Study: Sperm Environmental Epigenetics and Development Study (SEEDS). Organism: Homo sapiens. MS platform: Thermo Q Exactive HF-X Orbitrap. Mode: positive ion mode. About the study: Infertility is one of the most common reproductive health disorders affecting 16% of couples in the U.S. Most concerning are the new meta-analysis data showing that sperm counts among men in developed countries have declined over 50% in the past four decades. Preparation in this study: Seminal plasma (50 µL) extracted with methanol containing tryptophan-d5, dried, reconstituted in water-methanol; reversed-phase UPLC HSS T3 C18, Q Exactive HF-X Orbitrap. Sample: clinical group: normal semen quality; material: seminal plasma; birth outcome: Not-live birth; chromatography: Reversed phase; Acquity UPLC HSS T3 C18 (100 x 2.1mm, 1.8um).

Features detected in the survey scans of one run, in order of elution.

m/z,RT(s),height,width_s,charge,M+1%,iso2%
262.082,143,8.6e5,7,-,-,-
357.146,143,8.3e5,7,-,-,-
91.413,143,6.9e5,7,-,-,-
392.115,143,6.7e5,7,-,-,-
230.114,144,9.6e6,6,-,-,-
265.118,144,1.1e6,6,-,-,-
418.193,146,1.8e7,6,1,17,-
387.933,146,9.4e6,4,-,-,-
134.118,146,8.7e6,28,-,-,-
386.677,146,4.2e6,4,-,-,-
195.113,146,4.2e6,4,-,-,-
276.773,146,4.0e6,6,-,-,-
261.430,146,3.4e6,9,3,28,-
228.574,146,2.7e6,6,-,-,-
258.134,146,2.3e6,6,-,-,-
744.328,146,2.2e6,7,1,32,-
295.158,146,1.9e6,7,-,-,-
236.560,146,1.1e6,6,-,-,-
138.055,146,6.0e5,7,-,-,-
132.958,147,1.4e7,6,-,-,-
381.157,147,6.0e6,6,2,33,-
383.658,147,3.0e6,7,2,29,-
406.674,147,2.9e6,6,-,-,-
392.148,147,1.9e6,6,-,-,-
391.640,147,1.6e6,7,-,-,-
234.134,147,1.5e6,10,-,-,-
226.069,147,1.4e6,18,-,-,-
400.130,147,1.3e6,6,-,-,-
399.627,147,1.2e6,7,-,-,-
349.641,147,8.6e5,6,-,-,-
399.123,147,6.5e5,7,-,-,-
150.969,149,1.5e7,19,1,2,-
191.972,149,1.8e6,207,-,-,-
210.652,149,1.7e6,6,-,-,-
111.023,149,1.5e6,85,-,-,-
406.964,149,1.4e6,4,-,-,-
503.210,149,1.2e6,10,-,-,-
139.977,149,6.9e5,80,-,-,-
132.066,149,6.9e5,175,-,-,-
88.112,149,6.8e5,40,-,-,-
140.068,150,3.2e6,11,-,-,-
378.172,150,1.9e6,6,-,-,-
86.060,152,1.3e7,6,-,-,-
321.904,152,4.8e6,6,-,-,-
364.156,152,4.3e6,4,3,49,-
428.869,152,3.6e6,4,3,47,-
128.071,153,5.7e6,88,-,-,-
264.144,153,4.2e6,10,1,13,-
246.134,153,2.1e6,8,-,-,-
160.076,153,6.5e5,83,-,-,-
132.958,154,1.4e7,7,-,-,-
260.149,154,1.1e7,8,-,-,-
252.108,154,4.3e6,6,-,-,-
185.092,154,1.1e6,6,-,-,-
175.048,156,9.8e6,8,-,-,-
154.050,156,2.4e6,7,-,-,-
338.169,156,2.2e6,5,-,-,-
444.458,157,2.2e7,4,-,-,-
444.709,157,1.8e7,4,-,-,-
661.316,157,1.3e7,4,1,27,-
518.257,157,1.3e7,4,-,-,-
294.155,157,1.3e7,14,-,-,-
350.814,157,1.1e7,7,3,45,-
153.066,157,8.9e6,5,-,-,-
304.161,157,8.1e6,4,-,-,-
356.414,157,5.7e6,5,-,-,-
187.108,157,4.5e6,4,-,-,-
474.883,157,3.9e6,5,-,-,-
260.197,157,1.6e6,5,-,-,-
356.169,157,1.4e6,7,-,-,-
148.061,157,9.7e5,7,-,-,-
316.137,157,6.7e5,11,-,-,-
163.977,158,1.6e7,23,-,-,-
342.152,158,7.5e6,4,-,-,-
212.103,158,3.1e6,4,-,-,-
173.079,158,1.8e6,7,-,-,-
171.063,158,1.7e6,8,-,-,-
178.964,158,1.5e6,136,-,-,-
198.113,158,9.9e5,7,-,-,-
234.134,158,8.9e5,7,-,-,-
135.121,158,8.0e5,67,-,-,-
113.060,158,6.4e5,25,-,-,-
378.172,160,7.8e6,4,-,-,-
308.638,160,6.7e6,7,2,22,-
378.423,160,5.6e6,4,-,-,-
503.894,160,5.2e6,5,-,-,-
223.064,161,1.9e7,17,-,-,-
154.069,161,5.5e6,4,-,-,-
129.055,162,2.9e6,5,-,-,-
365.659,162,2.9e6,5,-,-,-
169.047,162,1.5e6,4,-,-,-
250.111,162,1.4e6,4,-,-,-
152.071,162,7.0e5,49,-,-,-
296.153,164,7.0e6,4,-,-,-
366.680,164,5.8e6,4,2,28,-
249.054,164,1.5e6,7,-,-,-
132.101,164,8.1e5,24,-,-,-
138.055,164,6.9e5,18,-,-,-
116.986,165,1.3e7,27,-,-,-
410.187,165,8.8e6,4,-,-,-
